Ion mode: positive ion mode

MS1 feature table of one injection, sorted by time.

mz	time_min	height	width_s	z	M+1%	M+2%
519.459	16.87	1.1e1	5	-	-	-
622.637	16.88	2.8e1	8	-	-	-
563.522	16.88	1.7e1	6	-	-	-
637.634	16.88	1.1e1	5	-	-	-
594.599	16.89	3.2e1	7	-	-	-
596.612	16.89	3.2e1	6	-	-	-
536.522	16.89	2.2e1	6	-	-	-
554.570	16.89	2.1e1	3	-	-	-
674.662	16.89	1.6e1	5	-	-	-
542.563	16.89	8.1e0	5	-	-	-
604.586	16.90	3.5e1	9	-	-	-
608.618	16.90	3.2e1	5	-	-	-
566.562	16.90	2.8e1	2	-	-	-
648.631	16.90	2.4e1	4	-	-	-
610.619	16.90	2.1e1	5	-	-	-
608.608	16.91	2.6e1	7	-	-	-
605.579	16.91	1.9e1	4	-	-	-
355.279	16.91	1.5e1	3	-	-	-
508.488	16.91	1.3e1	8	-	-	-
556.571	16.91	1.2e1	4	-	-	-
100.507	16.91	6.1e0	6	-	-	-
751.511	16.91	5.6e0	4	-	-	-
632.627	16.92	2.7e1	2	-	-	-
414.283	16.92	2.3e1	3	-	-	-
517.450	16.92	1.0e1	4	-	-	-
636.632	16.93	2.9e1	4	-	-	-
551.541	16.93	1.7e1	6	-	-	-
129.994	16.93	1.0e1	6	-	-	-
170.106	16.93	9.7e0	6	-	-	-
141.961	16.93	7.1e0	5	-	-	-
578.555	16.94	3.1e1	5	-	-	-
182.196	16.94	2.8e1	4	-	-	-
550.536	16.94	2.3e1	5	-	-	-
658.621	16.94	1.2e1	4	-	-	-
468.412	16.94	6.1e0	4	-	-	-
585.504	16.95	1.3e1	7	-	-	-
494.471	16.95	9.1e0	6	-	-	-
568.585	16.95	2.1e1	3	-	-	-
147.933	16.95	9.1e0	4	-	-	-
538.546	16.96	2.0e1	6	-	-	-
646.636	16.96	1.9e1	4	-	-	-
526.427	16.96	1.1e1	5	-	-	-
487.365	16.97	2.3e1	7	-	-	-
191.146	16.97	1.9e1	6	-	-	-
208.172	16.97	1.7e1	4	-	-	-
254.246	16.98	3.4e1	5	-	-	-
431.333	16.98	2.9e1	5	-	-	-
533.492	16.98	8.1e0	4	-	-	-
390.299	16.99	4.7e1	4	-	-	-
282.284	16.99	3.9e1	3	-	-	-
304.309	16.99	2.1e1	4	-	-	-
393.327	16.99	2.0e1	3	-	-	-
680.440	16.99	1.7e1	4	-	-	-
591.558	16.99	1.1e1	5	-	-	-
384.355	17.00	3.4e1	5	-	-	-
221.175	17.00	2.8e1	4	-	-	-
354.345	17.00	2.5e1	3	-	-	-
184.172	17.00	1.7e1	4	-	-	-
175.152	17.01	4.6e1	5	-	-	-
650.664	17.01	4.4e1	4	-	-	-
267.182	17.01	3.6e1	2	-	-	-
249.172	17.01	3.2e1	6	-	-	-
594.587	17.01	3.7e1	4	-	-	-
619.462	17.01	1.7e1	4	-	-	-
194.174	17.01	8.1e0	3	-	-	-
517.422	17.03	1.2e1	3	-	-	-
182.197	17.04	2.6e1	3	-	-	-
648.652	17.04	1.8e1	4	-	-	-
611.628	17.04	1.3e1	4	-	-	-
572.507	17.04	1.1e1	4	-	-	-
146.984	17.05	3.1e1	12	-	-	-
414.265	17.05	1.7e1	4	-	-	-
656.608	17.05	1.4e1	3	-	-	-
102.131	17.06	3.4e1	5	-	-	-
443.332	17.06	2.4e1	6	-	-	-
581.589	17.06	1.9e1	4	-	-	-
670.623	17.06	1.2e1	5	-	-	-
655.591	17.06	1.0e1	7	-	-	-
534.502	17.06	2.4e1	9	-	-	-
215.127	17.06	2.2e1	7	-	-	-
547.492	17.06	1.7e1	3	-	-	-
584.605	17.06	1.3e1	6	-	-	-
606.589	17.07	4.2e1	7	-	-	-
596.606	17.07	3.1e1	6	-	-	-
576.541	17.07	3.0e1	4	-	-	-
548.517	17.07	2.3e1	4	-	-	-
355.284	17.07	1.8e1	5	-	-	-
625.533	17.07	1.0e1	6	-	-	-
136.020	17.07	9.1e0	6	-	-	-
590.563	17.08	3.4e1	6	-	-	-
602.570	17.08	2.8e1	4	-	-	-
587.531	17.08	2.0e1	7	-	-	-
700.684	17.08	1.8e1	5	-	-	-
601.547	17.08	1.6e1	6	-	-	-
710.639	17.08	8.5e0	6	-	-	-
470.482	17.08	6.1e0	4	-	-	-
265.969	17.09	2.7e1	6	-	-	-
702.687	17.09	1.9e1	4	-	-	-
678.677	17.09	1.7e1	3	-	-	-
694.733	17.09	8.1e0	4	-	-	-
648.645	17.10	2.9e1	3	-	-	-
512.531	17.10	1.4e1	3	-	-	-
586.529	17.10	1.2e1	5	-	-	-
495.475	17.10	6.1e0	4	-	-	-
539.519	17.11	1.6e1	6	-	-	-
625.634	17.11	1.4e1	6	-	-	-
566.570	17.12	3.7e1	4	-	-	-
520.486	17.12	1.9e1	6	-	-	-
617.579	17.12	1.9e1	6	-	-	-
102.090	17.12	1.8e1	2	-	-	-
748.526	17.12	1.6e1	4	1	50	-
635.461	17.12	6.1e0	5	-	-	-
610.635	17.12	3.1e1	8	-	-	-
124.089	17.12	1.2e1	13	-	-	-
571.600	17.12	1.2e1	3	-	-	-
632.617	17.13	3.4e1	3	1	45	-
568.581	17.13	3.3e1	7	-	-	-
614.546	17.13	3.2e1	5	-	-	-
650.655	17.13	2.7e1	7	-	-	-
662.655	17.13	2.4e1	7	-	-	-
766.532	17.13	2.1e1	4	-	-	-
551.519	17.13	1.9e1	3	-	-	-
273.173	17.14	4.4e1	3	-	-	-
742.504	17.14	2.6e1	4	-	-	-
217.114	17.14	2.5e1	5	-	-	-
493.445	17.14	1.2e1	4	-	-	-
588.547	17.15	3.4e1	13	-	-	-
538.534	17.15	3.2e1	6	-	-	-
158.965	17.15	1.7e1	9	-	-	-
612.546	17.15	1.4e1	5	-	-	-
608.614	17.16	4.4e1	8	-	-	-
648.656	17.16	3.6e1	5	-	-	-
634.626	17.16	3.4e1	5	1	54	-
686.214	17.16	2.3e1	7	-	-	-
111.022	17.16	1.5e1	8	-	-	-
570.595	17.16	1.3e1	3	-	-	-
698.225	17.17	3.9e1	4	-	-	-
146.982	17.17	3.7e1	3	-	-	-
664.669	17.17	2.8e1	12	-	-	-
633.625	17.17	2.1e1	4	-	-	-
553.544	17.17	2.0e1	7	-	-	-
688.683	17.17	2.0e1	3	-	-	-
561.525	17.17	1.7e1	4	-	-	-
508.491	17.17	1.7e1	6	-	-	-
684.204	17.17	3.9e1	3	1	70	-
549.525	17.17	1.5e1	6	-	-	-
105.958	17.17	1.3e1	4	-	-	-
528.554	17.17	1.3e1	4	-	-	-
487.369	17.18	3.9e1	9	-	-	-
443.334	17.18	3.4e1	5	1	41	-
582.589	17.18	3.2e1	4	-	-	-
550.540	17.18	2.8e1	5	-	-	-
539.534	17.18	1.9e1	4	-	-	-
243.119	17.18	6.1e0	8	-	-	-
516.476	17.18	6.1e0	3	-	-	-
399.319	17.19	3.5e1	8	-	-	-
567.572	17.19	2.4e1	10	-	-	-
579.568	17.19	2.3e1	5	-	-	-
560.517	17.19	1.8e1	6	-	-	-
573.510	17.19	1.8e1	2	-	-	-
620.446	17.19	1.3e1	5	-	-	-
610.625	17.20	4.4e1	6	-	-	-
658.622	17.20	2.6e1	6	-	-	-
581.577	17.20	2.0e1	6	-	-	-
726.677	17.20	1.6e1	4	-	-	-
617.574	17.20	1.5e1	3	-	-	-
564.548	17.21	3.6e1	5	-	-	-
664.678	17.21	3.1e1	8	-	-	-
638.661	17.21	2.5e1	6	-	-	-
525.519	17.21	1.3e1	3	-	-	-
273.169	17.22	4.5e1	4	-	-	-
548.518	17.22	2.9e1	5	-	-	-
586.520	17.22	2.4e1	5	-	-	-
649.639	17.22	1.9e1	9	-	-	-
672.635	17.22	1.8e1	3	-	-	-
572.525	17.22	1.8e1	4	-	-	-
574.535	17.22	1.7e1	3	-	-	-
594.601	17.23	4.5e1	29	-	-	-
259.148	17.23	1.6e1	5	-	-	-
621.443	17.23	1.4e1	4	-	-	-
585.489	17.23	1.2e1	5	-	-	-
315.186	17.23	8.9e0	5	-	-	-
419.322	17.23	2.4e1	4	-	-	-
693.712	17.23	1.4e1	4	-	-	-
555.457	17.23	1.2e1	3	-	-	-
618.595	17.24	3.5e1	14	-	-	-
576.550	17.24	3.0e1	5	-	-	-
598.598	17.24	2.5e1	6	-	-	-
129.994	17.24	2.1e1	6	-	-	-
593.593	17.24	2.0e1	5	-	-	-
678.705	17.24	2.0e1	4	-	-	-
688.659	17.24	1.9e1	3	-	-	-
718.724	17.24	1.9e1	5	-	-	-
523.507	17.24	1.8e1	5	-	-	-
702.679	17.24	1.7e1	4	-	-	-
420.330	17.24	1.1e1	9	-	-	-
650.647	17.25	3.1e1	5	-	-	-
539.524	17.25	1.5e1	5	-	-	-
509.482	17.25	1.5e1	7	-	-	-
554.577	17.26	2.8e1	5	-	-	-
136.022	17.26	1.5e1	4	-	-	-
105.958	17.26	1.5e1	3	-	-	-
677.676	17.26	1.4e1	2	-	-	-
112.086	17.26	1.0e1	7	-	-	-
149.022	17.26	1.0e1	6	-	-	-
620.615	17.27	4.1e1	5	-	-	-
622.624	17.27	3.7e1	8	-	-	-
600.550	17.27	2.5e1	9	-	-	-
659.633	17.27	1.3e1	4	-	-	-
641.587	17.27	1.2e1	6	-	-	-
636.645	17.28	3.1e1	3	-	-	-
602.570	17.28	2.6e1	2	-	-	-
522.503	17.28	2.2e1	6	-	-	-
634.625	17.28	3.4e1	4	-	-	-
605.571	17.28	2.4e1	10	-	-	-
575.418	17.28	2.1e1	11	-	-	-
716.705	17.28	2.0e1	4	-	-	-
559.497	17.28	1.7e1	10	-	-	-
545.488	17.28	1.2e1	4	-	-	-
250.181	17.29	1.7e1	4	-	-	-
541.561	17.29	1.4e1	7	-	-	-
564.549	17.30	3.7e1	3	-	-	-
630.603	17.30	3.3e1	5	-	-	-
355.288	17.30	2.7e1	12	1	30	-
103.956	17.30	2.3e1	7	-	-	-
581.586	17.30	2.1e1	6	-	-	-
579.564	17.30	2.0e1	4	-	-	-
633.600	17.30	1.7e1	5	-	-	-
582.589	17.31	3.6e1	14	1	57	-
534.497	17.31	2.5e1	12	-	-	-
690.689	17.31	2.2e1	6	-	-	-
589.557	17.31	1.7e1	5	-	-	-
365.886	17.31	7.1e0	4	-	-	-
515.426	17.31	6.1e0	5	-	-	-
217.106	17.32	3.0e1	13	-	-	-
658.633	17.32	2.7e1	6	-	-	-
487.363	17.32	2.6e1	10	-	-	-
619.589	17.32	2.6e1	5	-	-	-
661.644	17.32	2.5e1	4	-	-	-
555.582	17.32	1.6e1	4	-	-	-
421.329	17.32	1.1e1	3	-	-	-
146.982	17.33	4.2e1	5	-	-	-
650.660	17.33	3.2e1	8	-	-	-
652.670	17.33	2.9e1	8	-	-	-
158.965	17.33	2.5e1	7	-	-	-
215.127	17.33	2.3e1	4	-	-	-
658.500	17.33	9.1e0	5	-	-	-
105.955	17.33	8.1e0	4	-	-	-
182.192	17.33	3.5e1	19	-	-	-
554.559	17.33	3.4e1	7	-	-	-
568.580	17.33	3.3e1	6	-	-	-
359.243	17.33	1.8e1	6	-	-	-
621.447	17.33	1.7e1	4	-	-	-
561.523	17.33	1.6e1	4	-	-	-
498.482	17.33	1.3e1	5	-	-	-
259.154	17.33	1.0e1	5	-	-	-
378.351	17.33	1.0e1	4	-	-	-
636.652	17.34	3.8e1	5	-	-	-
632.612	17.34	3.1e1	6	-	-	-
588.549	17.34	2.3e1	8	-	-	-
708.713	17.34	1.5e1	7	-	-	-
546.503	17.34	1.1e1	4	-	-	-
469.935	17.34	1.0e1	4	-	-	-
636.638	17.35	4.4e1	8	-	-	-
562.526	17.35	2.9e1	11	-	-	-
399.319	17.35	2.7e1	5	-	-	-
355.282	17.35	2.3e1	4	-	-	-
631.606	17.35	2.1e1	4	-	-	-
551.529	17.36	2.3e1	12	-	-	-
927.273	17.36	6.1e0	3	-	-	-
522.499	17.37	2.8e1	9	-	-	-
656.622	17.37	2.7e1	4	-	-	-
574.524	17.37	2.1e1	5	-	-	-
654.588	17.37	1.6e1	5	-	-	-
718.715	17.37	1.1e1	4	-	-	-
620.434	17.37	7.8e0	4	-	-	-
659.612	17.38	1.4e1	5	-	-	-
112.017	17.38	8.1e0	7	-	-	-
770.718	17.38	7.1e0	4	-	-	-
399.311	17.39	2.9e1	6	-	-	-
540.551	17.39	2.8e1	5	-	-	-
158.968	17.39	2.3e1	3	-	-	-
591.560	17.39	2.0e1	10	-	-	-
638.672	17.39	2.0e1	6	-	-	-
512.513	17.39	2.0e1	7	-	-	-
542.561	17.39	1.3e1	7	-	-	-
157.082	17.39	1.0e1	4	-	-	-
743.578	17.39	6.1e0	4	-	-	-
339.346	17.40	3.3e1	5	-	-	-
563.534	17.40	2.8e1	11	-	-	-
635.628	17.40	2.1e1	10	-	-	-
688.666	17.40	2.1e1	5	-	-	-
111.022	17.40	1.6e1	3	-	-	-
693.718	17.40	1.2e1	5	-	-	-
559.492	17.40	1.2e1	3	-	-	-
632.602	17.41	3.3e1	4	-	-	-
146.984	17.41	3.2e1	8	-	-	-
560.510	17.41	2.3e1	6	-	-	-
679.688	17.41	1.4e1	6	-	-	-
927.237	17.41	7.1e0	6	-	-	-
182.193	17.42	3.5e1	7	-	-	-
561.515	17.42	2.4e1	4	-	-	-
702.698	17.42	1.9e1	10	-	-	-
610.616	17.43	3.9e1	16	-	-	-
676.664	17.43	2.9e1	12	-	-	-
413.273	17.43	2.6e1	5	-	-	-
539.528	17.43	1.6e1	5	-	-	-
550.537	17.44	3.5e1	4	-	-	-
648.640	17.44	3.4e1	7	-	-	-
534.506	17.44	2.0e1	4	-	-	-
215.126	17.44	1.8e1	7	-	-	-
508.482	17.44	1.3e1	4	-	-	-
273.168	17.44	3.5e1	4	-	-	-
576.549	17.44	3.4e1	5	-	-	-
623.626	17.44	2.1e1	5	-	-	-
102.089	17.44	1.8e1	16	-	-	-
250.179	17.44	1.4e1	5	-	-	-
705.672	17.44	1.0e1	7	-	-	-
495.463	17.44	8.1e0	8	-	-	-
608.612	17.45	4.5e1	12	-	-	-
691.686	17.45	1.7e1	3	-	-	-
492.454	17.45	1.6e1	3	-	-	-
171.161	17.45	1.1e1	5	-	-	-
749.762	17.45	7.1e0	3	-	-	-
566.559	17.46	4.6e1	5	-	-	-
652.682	17.46	2.7e1	4	-	-	-
617.568	17.46	1.6e1	6	-	-	-
111.016	17.46	1.3e1	9	-	-	-
622.461	17.46	1.1e1	4	-	-	-
530.475	17.46	9.1e0	5	-	-	-
548.516	17.47	2.8e1	4	-	-	-
536.511	17.47	2.8e1	4	-	-	-
621.617	17.47	2.8e1	3	-	-	-
601.544	17.47	2.2e1	4	-	-	-
520.486	17.47	2.0e1	6	-	-	-
712.686	17.47	2.0e1	6	-	-	-
569.591	17.47	1.7e1	6	-	-	-
606.603	17.48	4.3e1	5	-	-	-
618.595	17.48	3.6e1	7	-	-	-
678.689	17.48	2.6e1	6	-	-	-
588.551	17.48	2.4e1	5	-	-	-
561.507	17.48	1.6e1	4	-	-	-
570.466	17.48	1.4e1	5	-	-	-
625.648	17.48	1.4e1	4	-	-	-
506.448	17.48	1.0e1	3	-	-	-
555.462	17.48	7.1e0	4	-	-	-
538.534	17.49	3.1e1	4	-	-	-
217.110	17.49	2.8e1	6	-	-	-
537.524	17.49	2.3e1	3	-	-	-
575.409	17.49	1.5e1	4	-	-	-
147.936	17.49	1.2e1	11	-	-	-
149.931	17.49	1.1e1	6	-	-	-
173.080	17.49	8.8e0	9	-	-	-
540.555	17.50	3.5e1	13	-	-	-
646.617	17.50	3.2e1	6	-	-	-
596.609	17.50	3.8e1	5	-	-	-
607.591	17.50	2.4e1	7	-	-	-
605.586	17.50	2.0e1	8	-	-	-
578.573	17.51	4.7e1	5	1	37	-
619.592	17.51	2.1e1	8	-	-	-
525.507	17.51	1.4e1	3	-	-	-
257.137	17.51	9.1e0	3	-	-	-
713.699	17.51	7.1e0	6	-	-	-
680.601	17.51	6.9e0	4	-	-	-
622.630	17.52	3.9e1	7	-	-	-
215.133	17.52	2.6e1	3	-	-	-
567.563	17.52	2.1e1	5	-	-	-
583.595	17.52	1.8e1	6	-	-	-
631.598	17.52	1.3e1	5	-	-	-
645.609	17.52	1.3e1	4	-	-	-
746.751	17.52	8.4e0	4	-	-	-
149.026	17.52	7.1e0	7	-	-	-
648.652	17.53	3.0e1	5	-	-	-
555.568	17.53	1.3e1	3	-	-	-
236.978	17.53	1.2e1	3	-	-	-
620.606	17.54	4.0e1	7	-	-	-
634.625	17.54	3.9e1	8	-	-	-
674.655	17.54	2.0e1	4	-	-	-
581.573	17.54	2.0e1	6	-	-	-
111.021	17.54	9.1e0	6	-	-	-
393.290	17.54	7.3e0	4	-	-	-
566.557	17.55	4.3e1	8	-	-	-
553.538	17.55	2.1e1	4	-	-	-
229.142	17.55	1.9e1	9	-	-	-
687.638	17.55	1.2e1	6	-	-	-
500.522	17.55	8.1e0	3	-	-	-
182.193	17.55	4.2e1	4	-	-	-
590.559	17.55	3.3e1	18	-	-	-
611.607	17.55	2.0e1	4	-	-	-
391.287	17.55	1.2e1	5	-	-	-
149.931	17.55	6.1e0	4	-	-	-
564.548	17.56	3.5e1	13	-	-	-
578.559	17.56	3.3e1	4	-	-	-
215.128	17.56	2.1e1	7	-	-	-
664.676	17.57	2.9e1	9	-	-	-
609.598	17.57	2.5e1	5	-	-	-
487.361	17.57	1.6e1	4	-	-	-
717.723	17.57	1.1e1	4	-	-	-
582.590	17.58	3.5e1	16	-	-	-
658.600	17.58	1.9e1	4	-	-	-
